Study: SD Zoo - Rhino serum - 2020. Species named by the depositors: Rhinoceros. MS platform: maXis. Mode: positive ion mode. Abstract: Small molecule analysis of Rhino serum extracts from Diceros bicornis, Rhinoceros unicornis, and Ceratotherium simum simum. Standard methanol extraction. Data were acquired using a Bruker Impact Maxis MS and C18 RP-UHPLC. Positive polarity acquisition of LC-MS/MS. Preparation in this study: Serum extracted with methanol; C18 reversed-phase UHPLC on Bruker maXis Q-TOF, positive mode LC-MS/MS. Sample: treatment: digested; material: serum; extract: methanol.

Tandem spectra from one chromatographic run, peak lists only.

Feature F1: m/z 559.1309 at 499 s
#Product m/z	rel_int (%)
123.0396	8
137.0590	7
181.0819	5
193.0841	4
195.0996	6
197.0790	5
223.0938	9
225.0605	6
238.1164	4
271.1173	6
283.1223	4
295.1517	6
301.2079	7
309.1609	6
311.1827	4
313.1587	4
355.0598	4
559.1272	100

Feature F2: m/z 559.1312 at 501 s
#Product m/z	rel_int (%)
80.9483	5
123.0402	4
137.0594	5
151.0719	7
165.0508	6
181.0822	8
183.0629	7
223.0689	5
237.1101	8
253.1441	4
255.1207	6
267.1187	6
269.1370	5
295.1547	5
300.0554	6
313.1277	5
557.2918	7
559.1315	100

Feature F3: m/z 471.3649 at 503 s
#Product m/z	rel_int (%)
123.0412	6
123.0852	5
133.1044	5
137.0568	7
165.0510	5
207.0963	7
223.0974	6
249.1067	7
253.1059	6
311.1425	7
469.2215	7
471.3624	100

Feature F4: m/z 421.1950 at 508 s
#Product m/z	rel_int (%)
96.0898	6
123.0415	8
146.9812	8
165.0504	7
179.0677	7
205.0800	6
235.1324	6
363.1560	9
365.1467	7
391.1614	6
393.2012	10
419.3010	6
421.1958	100

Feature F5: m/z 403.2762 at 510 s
#Product m/z	rel_int (%)
153.0514	4
164.0396	50
165.0480	89
166.0515	12
167.0467	6
197.0839	4
403.2780	100

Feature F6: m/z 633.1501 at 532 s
#Product m/z	rel_int (%)
123.0439	5
137.0555	10
197.0774	7
207.0970	7
223.0909	4
235.1253	4
237.1075	10
271.0953	4
294.1833	5
295.1463	5
299.0618	4
323.1481	4
329.1523	5
337.1662	4
357.0696	4
505.2325	4
631.4559	8
633.1504	100

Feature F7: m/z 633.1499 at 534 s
#Product m/z	rel_int (%)
123.0427	5
137.0576	4
137.0933	2
169.0832	2
181.0828	4
197.0785	5
209.0778	3
237.1115	3
268.9936	3
295.1494	3
325.1578	2
329.1626	3
355.0723	3
356.0713	4
357.0686	4
372.0977	2
631.4687	2
633.1508	100

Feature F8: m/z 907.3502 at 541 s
#Product m/z	rel_int (%)
123.0419	4
137.0560	2
251.1342	2
907.3483	100

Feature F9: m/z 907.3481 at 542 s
#Product m/z	rel_int (%)
137.0565	1
179.1042	1
253.1049	2
325.1617	1
515.1891	1
907.3510	100

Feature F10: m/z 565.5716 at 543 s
#Product m/z	rel_int (%)
123.0424	14
137.0574	13
181.0845	11
193.0785	8
209.0791	12
223.0928	7
237.1101	7
281.2918	22
282.2794	90
283.2832	13
295.1482	7
299.3020	25
300.3098	9
309.3275	24
310.3118	100
311.3116	27
327.3344	21
565.5660	6

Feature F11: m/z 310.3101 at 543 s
#Product m/z	rel_int (%)
88.0735	62
93.0700	52
97.0644	55
100.0739	46
107.0855	81
109.1053	45
111.0840	59
121.1003	100
123.0403	58
135.1152	50
149.1348	48
179.0659	53
181.0803	61
237.1067	76
251.1221	87
268.2975	50
310.3133	61

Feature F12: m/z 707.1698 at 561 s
#Product m/z	rel_int (%)
137.0569	5
179.0654	4
181.0817	3
193.0843	5
223.0931	3
237.1081	3
253.1424	4
279.1194	3
311.1483	4
313.1622	4
357.1545	3
361.0228	3
365.1729	3
365.1964	3
369.1850	3
705.3586	3
705.5494	3
707.1696	100

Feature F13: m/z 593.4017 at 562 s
#Product m/z	rel_int (%)
123.0413	24
137.0572	9
181.0824	10
195.1020	12
197.0755	15
237.1108	14
255.1241	10
267.1189	12
295.1443	12
309.1256	12
309.1662	11
323.1515	10
351.2203	8
481.2794	12
482.2858	8
591.3740	10
591.4253	11
593.3985	100

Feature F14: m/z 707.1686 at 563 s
#Product m/z	rel_int (%)
123.0414	6
137.0566	2
179.0667	3
193.0843	2
195.1037	2
209.0820	2
211.0913	2
223.0931	2
237.1077	3
253.1038	2
286.0072	2
323.1487	3
325.1559	2
355.0700	2
373.1102	2
397.1821	2
705.3884	2
707.1686	100

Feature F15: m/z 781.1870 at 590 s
#Product m/z	rel_int (%)
123.0422	4
137.0577	4
223.0646	2
223.0914	2
237.1122	3
299.0627	3
311.1483	3
323.1493	2
351.1770	3
355.0698	4
356.0727	4
357.0659	6
359.0259	3
361.0251	2
369.1887	2
409.2245	2
443.2294	3
781.1854	100

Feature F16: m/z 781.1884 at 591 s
#Product m/z	rel_int (%)
123.0392	4
137.0529	3
181.0820	5
193.0851	4
195.0992	4
209.0750	4
237.1105	4
253.1398	3
277.1422	4
293.1339	3
323.1487	6
351.1770	4
356.0717	4
357.0710	4
369.1941	3
381.1872	4
425.2133	3
781.1854	100

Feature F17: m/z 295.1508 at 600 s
#Product m/z	rel_int (%)
123.0415	22
123.0825	4
133.1030	5
163.0733	8
179.0664	100
180.0712	11
195.1014	22
221.1109	6
223.0932	5
235.0925	28
235.1285	8
236.0949	5
237.1081	89
238.1119	8
249.1102	5
293.1350	17
295.1499	20

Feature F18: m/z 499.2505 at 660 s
#Product m/z	rel_int (%)
123.0413	50
137.0562	32
158.9646	34
179.0668	39
181.0841	59
193.0825	36
195.0983	38
197.0781	32
209.0768	20
223.0936	40
235.1306	23
237.1080	100
251.1243	24
295.1524	39
309.1636	28
311.1446	24
497.2716	27
499.2451	31

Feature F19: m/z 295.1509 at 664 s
#Product m/z	rel_int (%)
90.9770	14
123.0411	20
137.0565	6
158.9628	7
179.0672	98
180.0713	9
181.0834	6
195.0994	19
196.1031	2
207.0955	3
221.1162	6
235.0920	20
235.1319	6
237.1082	100
238.1114	7
293.1344	13
293.1655	3
295.1486	16

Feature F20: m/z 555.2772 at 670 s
#Product m/z	rel_int (%)
123.0421	80
181.0825	43
195.0998	70
197.0771	30
209.0785	37
223.0940	37
235.1297	33
237.1089	100
249.1092	26
251.1211	30
253.1395	28
295.1529	62
309.1331	28
309.1677	31
311.1456	28
552.6328	42
553.2999	27
555.2741	31

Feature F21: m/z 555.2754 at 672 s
#Product m/z	rel_int (%)
123.0411	82
137.0564	41
179.0667	25
181.0816	83
195.0988	54
197.0785	34
211.0961	26
226.9490	30
237.1073	100
251.1224	25
295.1512	58
307.1523	28
309.1674	28
311.1440	34
325.1614	34
552.6353	36
553.2994	28
555.2778	42

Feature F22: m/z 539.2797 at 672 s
#Product m/z	rel_int (%)
123.0408	14
163.0732	10
179.0670	10
181.0826	22
195.0990	13
209.0779	10
237.1080	27
267.1186	9
281.2938	15
282.2782	100
283.2816	24
293.1721	13
295.1506	13
299.3026	16
351.1766	11
537.2573	13
537.3058	11
539.2858	11

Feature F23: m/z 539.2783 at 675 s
#Product m/z	rel_int (%)
123.0413	7
137.0569	5
177.0868	4
181.0834	8
193.0841	5
195.0985	4
235.1311	4
237.1104	11
251.1252	6
281.2956	18
282.2784	100
283.2806	20
293.1355	4
295.1531	8
299.3044	21
537.2579	6
537.3111	4
539.2794	6

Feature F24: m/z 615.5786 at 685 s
#Product m/z	rel_int (%)
123.0413	13
137.0573	9
179.0671	5
181.0833	12
197.0765	7
209.0777	7
226.9499	6
237.1063	16
251.1226	6
253.1086	6
295.1508	11
309.1647	7
311.1440	7
329.1541	11
351.1776	9
369.1842	6
613.3120	6
615.5767	100

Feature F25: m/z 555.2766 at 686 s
#Product m/z	rel_int (%)
123.0430	71
137.0565	42
158.9652	33
181.0837	90
193.0862	51
195.0981	84
197.0760	32
209.0779	46
223.0936	36
237.1090	100
251.1252	70
295.1517	63
309.1308	36
309.1658	40
311.1460	53
323.1411	32
325.1611	34
553.2925	60

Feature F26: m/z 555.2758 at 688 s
#Product m/z	rel_int (%)
123.0413	100
137.0567	54
179.0672	51
181.0838	80
193.0829	46
195.0991	51
209.0786	59
223.0915	46
226.9497	53
235.1306	32
237.1087	99
251.1260	40
255.1225	34
295.1522	53
309.1668	31
311.1445	48
351.1767	34
553.2869	34

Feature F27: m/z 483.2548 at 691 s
#Product m/z	rel_int (%)
123.0417	67
137.0577	33
179.0674	34
179.1034	20
181.0828	32
193.0817	27
195.0987	25
197.0789	20
209.0770	29
221.1149	22
223.0928	34
235.1302	44
237.1098	100
251.1230	29
295.1507	54
481.2433	27
481.2726	25
483.2510	22

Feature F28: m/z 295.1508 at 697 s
#Product m/z	rel_int (%)
90.9770	32
123.0434	19
137.0581	7
158.1886	5
158.9631	11
179.0679	100
180.0707	17
181.0836	7
195.0972	26
207.0977	7
226.9507	5
235.0934	20
235.1325	11
236.1023	7
237.1085	100
238.1150	10
293.1337	12
295.1516	21

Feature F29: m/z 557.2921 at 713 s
#Product m/z	rel_int (%)
121.0616	27
123.0415	100
158.9632	34
181.0848	48
193.0836	28
195.0969	62
197.0799	53
209.0760	33
223.0944	44
235.1297	34
237.1089	65
251.1241	52
255.1234	31
295.1520	63
309.1646	29
555.2893	28
555.3233	27
557.2902	29

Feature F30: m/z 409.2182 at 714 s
#Product m/z	rel_int (%)
123.0414	29
179.0672	41
179.1055	20
181.0815	21
195.0995	19
197.0765	13
209.0764	22
223.0952	31
235.0908	15
237.1077	100
279.1570	14
291.1551	13
295.1503	17
349.1615	20
349.1944	20
351.1774	28
407.2027	24
409.2157	42

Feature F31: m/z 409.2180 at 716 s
#Product m/z	rel_int (%)
123.0426	26
179.0663	61
179.1019	35
193.0844	25
195.0994	26
205.0439	17
209.0797	32
221.1138	17
223.0941	36
235.1297	21
237.1090	100
277.1411	18
293.1370	17
349.1591	17
349.2024	16
351.1758	45
407.1995	35
409.2151	43

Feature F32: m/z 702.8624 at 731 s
#Product m/z	rel_int (%)
90.9774	5
158.9639	22
226.9507	100
227.9532	5
294.9369	5
362.9254	16
430.9125	5
